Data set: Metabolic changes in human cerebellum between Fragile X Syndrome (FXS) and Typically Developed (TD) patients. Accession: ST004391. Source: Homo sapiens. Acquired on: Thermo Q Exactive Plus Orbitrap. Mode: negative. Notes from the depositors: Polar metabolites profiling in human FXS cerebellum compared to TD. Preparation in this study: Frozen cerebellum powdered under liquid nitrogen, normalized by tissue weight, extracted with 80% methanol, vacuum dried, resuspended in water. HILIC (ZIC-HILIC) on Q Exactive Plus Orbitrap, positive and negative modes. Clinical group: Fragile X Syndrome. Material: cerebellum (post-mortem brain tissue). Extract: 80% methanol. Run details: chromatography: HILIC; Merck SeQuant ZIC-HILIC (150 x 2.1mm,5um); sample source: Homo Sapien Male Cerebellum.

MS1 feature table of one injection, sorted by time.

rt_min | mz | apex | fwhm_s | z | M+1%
5.23 | 200.094 | 2.6e4 | 12 | - | -
5.23 | 165.077 | 2.4e4 | 6 | - | -
5.23 | 150.030 | 2.3e4 | 9 | - | -
5.23 | 152.046 | 2.2e4 | 6 | - | -
5.23 | 296.931 | 1.8e4 | 19 | - | -
5.23 | 93.016 | 1.8e4 | 6 | - | -
5.26 | 171.946 | 3.2e4 | 12 | - | -
5.26 | 187.041 | 2.6e4 | 9 | - | -
5.26 | 136.918 | 2.2e4 | 19 | - | -
5.28 | 144.110 | 3.0e4 | 64 | - | -
5.28 | 146.035 | 2.7e4 | 10 | - | -
5.28 | 146.045 | 2.5e4 | 13 | - | -
5.28 | 344.183 | 1.9e4 | 17 | - | -
5.28 | 203.093 | 1.8e4 | 10 | - | -
5.28 | 226.844 | 1.8e4 | 7 | - | -
5.31 | 90.932 | 1.7e5 | 83 | - | -
5.31 | 172.142 | 2.7e4 | 25 | - | -
5.33 | 100.932 | 1.0e5 | 12 | - | -
5.33 | 115.920 | 9.9e4 | 16 | - | -
5.33 | 131.035 | 8.3e4 | 4 | - | -
5.33 | 103.014 | 7.4e4 | 9 | - | -
5.33 | 355.188 | 3.1e4 | 16 | - | -
5.33 | 317.102 | 2.9e4 | 9 | - | -
5.33 | 85.998 | 2.2e4 | 7 | - | -
5.33 | 183.067 | 1.9e4 | 9 | - | -
5.34 | 230.012 | 3.2e4 | 12 | - | -
5.36 | 90.922 | 1.4e5 | 199 | - | -
5.36 | 115.039 | 1.1e5 | 107 | - | -
5.36 | 204.017 | 5.0e4 | 13 | - | -
5.36 | 215.064 | 4.1e4 | 12 | - | -
5.36 | 136.996 | 3.0e4 | 10 | - | -
5.36 | 186.022 | 2.7e4 | 12 | - | -
5.36 | 116.932 | 2.6e4 | 12 | - | -
5.38 | 100.984 | 1.5e5 | 82 | - | -
5.38 | 248.008 | 4.1e4 | 10 | - | -
5.38 | 269.024 | 3.4e4 | 23 | - | -
5.38 | 273.077 | 3.0e4 | 13 | - | -
5.38 | 182.854 | 2.3e4 | 44 | - | -
5.38 | 152.071 | 2.0e4 | 16 | - | -
5.40 | 122.966 | 2.8e4 | 25 | - | -
5.40 | 173.117 | 2.6e4 | 31 | - | -
5.40 | 261.067 | 2.5e4 | 13 | - | -
5.40 | 250.003 | 2.0e4 | 10 | - | -
5.43 | 134.071 | 6.0e4 | 6 | - | -
5.43 | 244.897 | 2.9e4 | 7 | - | -
5.43 | 115.050 | 2.8e4 | 18 | - | -
5.43 | 116.923 | 2.5e4 | 7 | - | -
5.43 | 155.070 | 2.1e4 | 18 | - | -
5.43 | 217.854 | 2.0e4 | 20 | - | -
5.43 | 232.084 | 1.9e4 | 6 | - | -
5.45 | 90.932 | 1.8e5 | 6 | - | -
5.45 | 131.035 | 1.1e5 | 6 | - | -
5.45 | 162.913 | 4.6e4 | 29 | - | -
5.45 | 122.024 | 2.6e4 | 60 | - | -
5.45 | 204.913 | 2.4e4 | 28 | - | -
5.45 | 119.024 | 2.3e4 | 6 | - | -
5.45 | 156.056 | 2.1e4 | 9 | - | -
5.45 | 204.088 | 2.0e4 | 15 | - | -
5.48 | 243.899 | 3.5e4 | 11 | - | -
5.48 | 245.895 | 1.9e4 | 9 | - | -
5.48 | 199.097 | 1.8e4 | 15 | - | -
5.50 | 190.858 | 2.4e4 | 10 | - | -
5.53 | 201.088 | 2.0e4 | 13 | - | -
5.55 | 131.035 | 1.3e5 | 12 | - | -
5.55 | 122.035 | 1.3e5 | 7 | - | -
5.55 | 130.040 | 1.1e5 | 13 | - | -
5.55 | 120.065 | 9.8e4 | 15 | - | -
5.55 | 147.067 | 9.0e4 | 18 | - | -
5.55 | 124.051 | 8.0e4 | 13 | - | -
5.55 | 144.056 | 6.3e4 | 12 | - | -
5.55 | 202.073 | 6.1e4 | 10 | - | -
5.55 | 237.088 | 5.3e4 | 16 | - | -
5.55 | 184.097 | 5.3e4 | 13 | - | -
5.55 | 108.019 | 5.2e4 | 13 | - | -
5.55 | 172.062 | 5.0e4 | 18 | - | -
5.55 | 152.046 | 4.8e4 | 7 | - | -
5.55 | 190.073 | 4.6e4 | 10 | - | -
5.55 | 216.089 | 4.5e4 | 13 | - | -
5.55 | 133.040 | 4.1e4 | 12 | - | -
5.55 | 166.061 | 3.9e4 | 9 | - | -
5.55 | 203.093 | 3.9e4 | 6 | - | -
5.55 | 201.077 | 3.8e4 | 16 | - | -
5.55 | 210.078 | 3.7e4 | 15 | - | -
5.55 | 140.046 | 3.6e4 | 4 | - | -
5.55 | 94.029 | 3.6e4 | 45 | - | -
5.55 | 228.089 | 3.4e4 | 4 | - | -
5.55 | 160.051 | 3.4e4 | 13 | - | -
5.55 | 146.035 | 3.3e4 | 12 | - | -
5.55 | 162.078 | 3.3e4 | 6 | - | -
5.55 | 160.062 | 3.3e4 | 7 | - | -
5.55 | 191.093 | 3.1e4 | 7 | - | -
5.55 | 158.046 | 3.1e4 | 9 | - | -
5.55 | 165.077 | 3.1e4 | 19 | - | -
5.55 | 108.056 | 3.0e4 | 9 | - | -
5.55 | 146.054 | 3.0e4 | 4 | - | -
5.55 | 200.093 | 3.0e4 | 12 | - | -
5.55 | 113.034 | 3.0e4 | 16 | - | -
5.55 | 116.932 | 2.8e4 | 16 | - | -
5.55 | 164.082 | 2.7e4 | 6 | - | -
5.55 | 204.088 | 2.7e4 | 6 | - | -
5.55 | 119.024 | 2.6e4 | 9 | - | -
5.55 | 196.062 | 2.6e4 | 12 | - | -
5.55 | 164.046 | 2.4e4 | 9 | - | -
5.55 | 108.038 | 2.4e4 | 12 | - | -
5.55 | 243.100 | 2.3e4 | 6 | - | -
5.55 | 135.067 | 2.3e4 | 6 | - | -
5.55 | 241.084 | 2.1e4 | 4 | - | -
5.55 | 82.953 | 1.9e4 | 16 | - | -
5.55 | 223.073 | 1.8e4 | 9 | - | -
5.58 | 84.008 | 1.9e5 | 25 | - | -
5.58 | 114.019 | 5.3e4 | 16 | - | -
5.58 | 120.019 | 1.9e4 | 9 | - | -
5.58 | 94.992 | 1.8e4 | 6 | - | -
5.60 | 317.008 | 7.2e4 | 12 | - | -
5.60 | 137.891 | 2.5e4 | 36 | - | -
5.60 | 330.069 | 2.4e4 | 15 | - | -
5.60 | 99.008 | 1.8e4 | 34 | - | -
5.62 | 91.029 | 1.5e5 | 6 | - | -
5.62 | 100.984 | 1.4e5 | 7 | - | -
5.62 | 230.105 | 2.4e4 | 7 | - | -
5.62 | 156.066 | 2.1e4 | 12 | - | -
5.62 | 150.001 | 2.0e4 | 7 | - | -
5.65 | 97.028 | 3.3e4 | 12 | - | -
5.65 | 110.975 | 3.0e4 | 39 | - | -
5.65 | 165.990 | 2.2e4 | 9 | - | -
5.65 | 329.048 | 1.8e4 | 13 | - | -
5.65 | 289.056 | 3.7e4 | 15 | - | -
5.67 | 228.960 | 8.1e4 | 10 | - | -
5.67 | 119.034 | 6.3e4 | 15 | - | -
5.67 | 116.923 | 2.9e4 | 12 | - | -
5.67 | 143.034 | 2.4e4 | 23 | - | -
5.67 | 237.092 | 2.2e4 | 10 | - | -
5.67 | 204.017 | 2.0e4 | 12 | - | -
5.67 | 230.012 | 1.9e4 | 10 | - | -
5.70 | 150.016 | 9.6e4 | 13 | - | -
5.70 | 213.012 | 9.5e4 | 13 | - | -
5.70 | 225.966 | 4.4e4 | 12 | - | -
5.70 | 190.009 | 3.3e4 | 15 | - | -
5.70 | 267.953 | 3.1e4 | 9 | - | -
5.70 | 176.056 | 2.3e4 | 15 | - | -
5.70 | 74.989 | 1.9e4 | 7 | - | -
5.72 | 116.932 | 3.5e4 | 7 | - | -
5.72 | 213.149 | 2.6e4 | 32 | - | -
5.72 | 133.065 | 2.3e4 | 15 | - | -
5.72 | 218.969 | 2.3e4 | 26 | - | -
5.72 | 113.023 | 2.1e4 | 7 | - | -
5.72 | 339.124 | 2.0e4 | 12 | - | -
5.72 | 279.060 | 1.9e4 | 8 | - | -
5.72 | 317.079 | 1.9e4 | 10 | - | -
5.72 | 150.001 | 1.8e4 | 6 | - | -
5.75 | 91.029 | 1.1e5 | 4 | - | -
5.75 | 100.932 | 7.6e4 | 19 | - | -
5.75 | 190.848 | 2.5e4 | 61 | - | -
5.75 | 138.019 | 2.4e4 | 39 | - | -
5.75 | 351.056 | 1.9e4 | 12 | - | -
5.77 | 265.964 | 1.9e4 | 12 | - | -
5.79 | 131.035 | 1.4e5 | 7 | - | -
5.79 | 213.089 | 5.2e4 | 18 | - | -
5.79 | 93.008 | 4.9e4 | 6 | - | -
5.79 | 96.055 | 3.9e4 | 6 | - | -
5.79 | 161.082 | 3.7e4 | 9 | - | -
5.79 | 135.055 | 3.4e4 | 12 | - | -
5.79 | 212.094 | 3.3e4 | 20 | - | -
5.79 | 150.030 | 3.1e4 | 15 | - | -
5.79 | 150.039 | 3.0e4 | 7 | - | -
5.79 | 214.073 | 2.7e4 | 7 | - | -
5.79 | 115.050 | 2.6e4 | 25 | - | -
5.79 | 139.050 | 2.5e4 | 6 | - | -
5.79 | 183.138 | 2.3e4 | 28 | - | -
5.79 | 139.006 | 2.1e4 | 23 | - | -
5.79 | 213.143 | 2.1e4 | 7 | - | -
5.79 | 122.032 | 1.9e4 | 39 | - | -
5.79 | 243.100 | 1.8e4 | 4 | - | -
5.82 | 113.060 | 3.6e4 | 66 | - | -
5.82 | 112.039 | 3.0e4 | 41 | - | -
5.82 | 169.086 | 2.8e4 | 45 | - | -
5.82 | 196.062 | 2.6e4 | 9 | - | -
5.82 | 137.891 | 2.6e4 | 16 | - | -
5.82 | 110.043 | 2.4e4 | 12 | - | -
5.82 | 76.003 | 2.1e4 | 6 | - | -
5.82 | 203.979 | 1.9e4 | 7 | - | -
5.82 | 233.021 | 4.2e4 | 10 | - | -
5.84 | 328.017 | 5.1e4 | 124 | - | -
5.84 | 221.974 | 2.9e4 | 10 | - | -
5.84 | 113.035 | 2.6e4 | 10 | - | -
5.84 | 191.093 | 2.4e4 | 9 | - | -
5.87 | 219.992 | 3.0e4 | 23 | - | -
5.87 | 247.969 | 2.7e4 | 10 | - | -
5.87 | 217.854 | 2.7e4 | 26 | - | -
5.87 | 199.097 | 2.4e4 | 23 | - | -
5.87 | 277.013 | 2.1e4 | 12 | - | -
5.89 | 116.930 | 7.4e4 | 7 | - | -
5.89 | 254.015 | 5.2e4 | 20 | - | -
5.89 | 225.064 | 3.4e4 | 13 | - | -
5.89 | 410.162 | 2.2e4 | 86 | - | -
5.89 | 182.854 | 2.1e4 | 18 | - | -
5.92 | 100.984 | 1.4e5 | 10 | - | -
5.92 | 249.055 | 7.0e4 | 13 | - | -
5.92 | 225.089 | 4.6e4 | 3 | - | -
5.92 | 228.089 | 3.3e4 | 4 | - | -
5.92 | 255.100 | 2.0e4 | 11 | - | -
5.94 | 113.023 | 2.3e4 | 9 | - | -
5.94 | 101.034 | 2.0e4 | 25 | - | -
5.97 | 116.923 | 3.2e4 | 15 | - | -
5.97 | 110.024 | 3.1e4 | 18 | - | -
5.97 | 183.102 | 2.0e4 | 29 | - | -
5.97 | 186.114 | 2.0e4 | 6 | - | -
5.99 | 92.024 | 1.8e5 | 7 | - | -
5.99 | 148.051 | 1.8e5 | 10 | - | -
5.99 | 171.067 | 1.7e5 | 12 | - | -
5.99 | 136.051 | 1.6e5 | 7 | - | -
5.99 | 134.035 | 1.6e5 | 7 | - | -
5.99 | 120.056 | 1.5e5 | 19 | - | -
5.99 | 131.035 | 1.5e5 | 7 | - | -
5.99 | 157.051 | 1.5e5 | 10 | - | -
5.99 | 82.029 | 1.5e5 | 9 | - | -
5.99 | 150.066 | 1.4e5 | 10 | - | -
5.99 | 186.078 | 1.4e5 | 12 | - | -
5.99 | 123.055 | 1.4e5 | 19 | - | -
5.99 | 159.067 | 1.3e5 | 9 | - | -
5.99 | 122.035 | 1.2e5 | 18 | - | -
5.99 | 107.024 | 1.1e5 | 7 | - | -
5.99 | 105.045 | 1.1e5 | 19 | - | -
5.99 | 130.040 | 1.1e5 | 19 | - | -
5.99 | 121.051 | 1.1e5 | 10 | - | -
5.99 | 118.040 | 1.0e5 | 19 | - | -
5.99 | 133.051 | 9.7e4 | 19 | - | -
5.99 | 175.062 | 9.3e4 | 10 | - | -
5.99 | 162.066 | 9.1e4 | 12 | - | -
5.99 | 147.067 | 9.1e4 | 10 | - | -
5.99 | 99.019 | 8.9e4 | 48 | - | -
5.99 | 189.077 | 8.9e4 | 18 | - | -
5.99 | 124.051 | 8.9e4 | 4 | - | -
5.99 | 121.040 | 8.6e4 | 32 | - | -
5.99 | 81.044 | 8.2e4 | 16 | - | -
5.99 | 198.078 | 7.8e4 | 18 | - | -
5.99 | 173.082 | 7.7e4 | 19 | - | -
5.99 | 138.066 | 7.5e4 | 7 | - | -
5.99 | 111.055 | 7.1e4 | 6 | - | -
5.99 | 172.062 | 7.1e4 | 6 | - | -
5.99 | 177.077 | 7.0e4 | 20 | - | -
5.99 | 95.024 | 6.8e4 | 9 | - | -
5.99 | 134.071 | 6.8e4 | 6 | - | -
5.99 | 108.019 | 6.7e4 | 16 | - | -
5.99 | 110.035 | 6.6e4 | 7 | - | -
5.99 | 149.046 | 6.6e4 | 20 | - | -
5.99 | 144.056 | 6.4e4 | 10 | - | -
5.99 | 146.071 | 6.4e4 | 10 | - | -
5.99 | 202.073 | 5.9e4 | 10 | - | -
5.99 | 97.039 | 5.9e4 | 9 | - | -
5.99 | 173.046 | 5.7e4 | 9 | - | -
5.99 | 187.062 | 5.6e4 | 10 | - | -
5.99 | 146.035 | 5.3e4 | 7 | - | -
5.99 | 161.046 | 5.3e4 | 26 | - | -
5.99 | 201.078 | 5.0e4 | 6 | - | -
5.99 | 210.078 | 4.9e4 | 4 | - | -
5.99 | 216.089 | 4.8e4 | 10 | - | -
5.99 | 184.062 | 4.7e4 | 7 | - | -
5.99 | 113.035 | 4.6e4 | 4 | - | -
5.99 | 108.055 | 4.5e4 | 7 | - | -
5.99 | 116.034 | 4.3e4 | 19 | - | -
5.99 | 166.061 | 4.3e4 | 10 | - | -
5.99 | 152.046 | 4.3e4 | 4 | - | -
5.99 | 190.073 | 4.2e4 | 19 | - | -
5.99 | 161.082 | 4.1e4 | 10 | - | -
5.99 | 119.024 | 4.0e4 | 9 | - | -
5.99 | 178.061 | 3.9e4 | 7 | - | -
5.99 | 123.019 | 3.9e4 | 10 | - | -
5.99 | 133.040 | 3.8e4 | 10 | - | -
5.99 | 100.039 | 3.7e4 | 50 | - | -
5.99 | 164.046 | 3.7e4 | 9 | - | -
5.99 | 191.093 | 3.5e4 | 9 | - | -
5.99 | 183.067 | 3.5e4 | 12 | - | -
5.99 | 116.024 | 3.4e4 | 12 | - | -
5.99 | 126.019 | 3.4e4 | 16 | - | -
5.99 | 164.082 | 3.2e4 | 12 | - | -
5.99 | 174.078 | 3.2e4 | 6 | - | -
5.99 | 138.030 | 3.2e4 | 9 | - | -
5.99 | 158.046 | 3.2e4 | 10 | - | -
5.99 | 127.050 | 3.1e4 | 10 | - | -
5.99 | 116.932 | 3.1e4 | 18 | - | -
5.99 | 158.071 | 2.8e4 | 15 | - | -
5.99 | 187.072 | 2.5e4 | 15 | - | -
5.99 | 193.072 | 2.2e4 | 6 | - | -
5.99 | 242.104 | 2.1e4 | 10 | - | -
5.99 | 267.099 | 1.9e4 | 28 | - | -
5.99 | 144.066 | 1.9e4 | 13 | - | -
5.99 | 229.072 | 1.9e4 | 6 | - | -
5.99 | 229.084 | 1.8e4 | 6 | - | -
5.99 | 259.003 | 2.0e4 | 16 | - | -
6.01 | 192.033 | 1.2e5 | 15 | - | -
6.01 | 125.035 | 5.8e4 | 16 | - | -
6.01 | 144.029 | 5.4e4 | 15 | - | -
6.01 | 237.090 | 3.7e4 | 5 | - | -
6.01 | 135.067 | 3.3e4 | 6 | - | -
6.01 | 214.073 | 3.1e4 | 10 | - | -
6.01 | 230.105 | 2.7e4 | 6 | - | -
6.01 | 239.105 | 2.4e4 | 9 | - | -
6.01 | 243.100 | 2.3e4 | 6 | - | -
6.01 | 224.094 | 2.0e4 | 6 | - | -
6.01 | 183.138 | 2.0e4 | 41 | - | -
6.01 | 232.084 | 1.9e4 | 7 | - | -
6.01 | 201.113 | 1.8e4 | 23 | - | -
6.04 | 159.077 | 7.4e4 | 21 | - | -
6.06 | 100.984 | 1.5e5 | 7 | - | -
6.06 | 97.028 | 2.5e4 | 15 | - | -
6.06 | 94.992 | 1.9e4 | 9 | - | -
6.09 | 245.971 | 3.0e4 | 12 | - | -
6.09 | 166.957 | 1.8e4 | 34 | - | -
6.11 | 338.796 | 2.6e4 | 90 | - | -
6.11 | 220.976 | 2.1e4 | 12 | - | -
6.14 | 118.926 | 1.3e5 | 136 | - | -
6.14 | 121.051 | 6.9e4 | 9 | - | -
6.14 | 93.008 | 6.8e4 | 6 | - | -
6.14 | 187.062 | 5.2e4 | 6 | - | -
6.14 | 209.968 | 3.9e4 | 12 | - | -
6.14 | 214.898 | 3.7e4 | 59 | - | -
6.14 | 160.051 | 3.6e4 | 6 | - | -
6.14 | 116.024 | 3.2e4 | 4 | - | -
6.14 | 201.077 | 3.2e4 | 6 | - | -
6.14 | 200.093 | 2.8e4 | 7 | - | -
6.14 | 168.102 | 2.7e4 | 61 | - | -
6.14 | 174.078 | 2.3e4 | 6 | - | -
6.14 | 150.030 | 2.0e4 | 7 | - | -
6.14 | 243.899 | 1.8e4 | 23 | - | -
6.16 | 189.040 | 1.3e5 | 13 | - | -
6.16 | 283.079 | 9.7e4 | 15 | 1 | 12
6.16 | 119.034 | 3.8e4 | 13 | - | -
6.16 | 93.000 | 2.2e4 | 16 | - | -
6.16 | 288.966 | 2.5e4 | 12 | - | -
6.18 | 116.931 | 5.8e4 | 7 | - | -
6.18 | 136.996 | 2.6e4 | 48 | - | -
6.18 | 230.841 | 2.3e4 | 31 | - | -
6.18 | 152.071 | 2.0e4 | 23 | - | -
6.21 | 137.891 | 2.6e4 | 34 | - | -
6.21 | 93.016 | 1.9e4 | 20 | - | -
6.23 | 216.853 | 8.9e4 | 175 | - | -
6.23 | 72.008 | 2.6e4 | 37 | - | -
6.23 | 213.149 | 2.5e4 | 18 | - | -
6.23 | 186.114 | 2.3e4 | 61 | - | -
6.23 | 124.000 | 2.0e4 | 15 | - | -
6.23 | 305.972 | 2.0e4 | 57 | - | -
6.23 | 156.066 | 1.9e4 | 19 | - | -
6.26 | 162.960 | 2.7e4 | 21 | - | -
6.26 | 262.987 | 2.3e4 | 10 | - | -
6.26 | 182.864 | 2.3e4 | 26 | - | -
6.26 | 183.102 | 2.1e4 | 22 | - | -
6.26 | 138.940 | 2.1e4 | 6 | - | -
6.28 | 199.097 | 2.7e4 | 45 | - | -
6.28 | 111.044 | 2.1e4 | 19 | - | -
6.28 | 294.831 | 1.9e4 | 65 | 1 | 17
6.31 | 206.046 | 7.4e4 | 139 | - | -
6.31 | 116.922 | 2.6e4 | 10 | - | -
6.31 | 259.130 | 2.6e4 | 15 | - | -
6.31 | 226.844 | 2.3e4 | 4 | - | -
6.31 | 219.992 | 2.2e4 | 13 | - | -
6.31 | 111.055 | 2.1e4 | 6 | - | -
6.31 | 141.055 | 1.8e4 | 22 | - | -
6.31 | 292.167 | 1.9e4 | 19 | - | -
6.33 | 189.087 | 8.0e4 | 20 | - | -
6.33 | 91.029 | 5.4e4 | 4 | - | -
6.33 | 116.932 | 3.7e4 | 7 | - | -
6.33 | 186.078 | 2.9e4 | 7 | - | -
6.33 | 200.173 | 2.4e4 | 38 | - | -
6.33 | 113.035 | 2.4e4 | 9 | - | -
6.33 | 170.081 | 2.2e4 | 19 | - | -
6.33 | 110.035 | 1.8e4 | 7 | - | -
6.33 | 111.008 | 1.8e4 | 7 | - | -
6.36 | 143.915 | 1.5e5 | 132 | - | -
6.36 | 185.093 | 5.6e4 | 16 | - | -
6.36 | 340.796 | 3.8e4 | 26 | - | -
6.36 | 116.923 | 3.0e4 | 9 | - | -
6.36 | 190.848 | 2.5e4 | 47 | - | -
6.38 | 165.076 | 4.5e4 | 9 | - | -
6.38 | 334.798 | 2.3e4 | 55 | - | -
6.38 | 122.032 | 2.3e4 | 44 | - | -
6.38 | 82.953 | 2.1e4 | 9 | - | -
6.40 | 116.070 | 1.4e5 | 4 | - | -
6.43 | 268.962 | 2.9e4 | 11 | - | -
6.43 | 94.992 | 2.4e4 | 13 | - | -
6.43 | 97.028 | 2.4e4 | 9 | - | -
6.43 | 172.142 | 2.3e4 | 26 | - | -
6.43 | 133.065 | 1.9e4 | 9 | - | -
6.43 | 125.060 | 1.8e4 | 7 | - | -
6.45 | 214.021 | 1.4e5 | 13 | - | -
6.45 | 173.007 | 1.1e5 | 10 | - | -
6.45 | 236.004 | 8.1e4 | 12 | - | -
6.45 | 251.951 | 4.6e4 | 13 | 1 | 19
6.45 | 165.005 | 3.3e4 | 13 | - | -
6.45 | 188.981 | 2.7e4 | 9 | - | -
6.45 | 290.944 | 2.6e4 | 13 | - | -
6.45 | 325.042 | 2.6e4 | 7 | - | -
6.45 | 143.034 | 2.2e4 | 12 | - | -
6.48 | 152.022 | 5.1e4 | 13 | - | -
6.48 | 150.066 | 4.6e4 | 7 | - | -
6.48 | 248.957 | 4.4e4 | 9 | - | -
6.48 | 118.040 | 3.5e4 | 13 | - | -
6.48 | 207.139 | 2.8e4 | 19 | - | -
6.48 | 100.003 | 2.7e4 | 85 | - | -
6.48 | 224.956 | 2.2e4 | 11 | - | -
